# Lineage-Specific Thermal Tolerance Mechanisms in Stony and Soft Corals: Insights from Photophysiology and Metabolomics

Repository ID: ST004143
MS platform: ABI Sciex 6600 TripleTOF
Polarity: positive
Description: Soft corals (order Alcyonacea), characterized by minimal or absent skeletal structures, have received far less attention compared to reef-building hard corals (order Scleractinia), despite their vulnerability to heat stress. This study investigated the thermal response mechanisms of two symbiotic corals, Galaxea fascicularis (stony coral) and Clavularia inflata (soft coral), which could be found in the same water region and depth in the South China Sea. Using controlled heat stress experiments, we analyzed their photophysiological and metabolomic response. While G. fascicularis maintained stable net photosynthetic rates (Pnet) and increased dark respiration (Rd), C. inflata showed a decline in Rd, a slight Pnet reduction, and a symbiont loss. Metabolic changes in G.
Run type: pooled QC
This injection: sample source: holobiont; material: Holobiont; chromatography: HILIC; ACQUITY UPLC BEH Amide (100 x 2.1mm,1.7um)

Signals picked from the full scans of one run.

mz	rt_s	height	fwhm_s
124.024	579	4.8e6	175
112.062	580	5.3e6	6
183.062	581	1.6e6	164
126.078	582	9.9e6	9
166.051	582	1.1e6	167
122.081	587	1.1e6	161
112.062	589	5.1e6	7
126.078	594	1.1e7	9
83.061	596	9.8e6	11
128.954	596	1.6e6	14
112.062	597	5.0e6	7
126.078	602	1.1e7	6
83.061	606	1.4e7	10
126.078	608	1.3e7	5
112.062	608	5.6e6	10
126.078	611	1.4e7	3
151.035	613	1.4e6	11
128.954	615	2.1e6	9
104.107	619	1.6e6	31
383.145	621	4.3e6	3
397.161	621	3.1e6	3
110.097	625	2.5e6	13
165.991	627	1.1e6	23
207.017	627	1.1e6	25
437.153	631	4.3e6	3
423.137	631	4.3e6	3
665.267	631	3.4e6	4
415.171	631	3.0e6	4
540.219	631	2.8e6	3
687.249	631	2.4e6	3
320.256	631	2.4e6	3
679.283	631	2.4e6	3
562.201	631	2.2e6	3
429.187	631	1.7e6	4
439.111	631	1.7e6	6
548.186	631	1.6e6	3
554.235	631	1.4e6	5
701.264	631	1.4e6	6
508.193	631	1.2e6	5
334.235	631	1.1e6	15
140.986	637	1.1e6	34
665.267	646	3.6e6	5
415.171	646	2.6e6	3
665.267	682	1.1e6	21
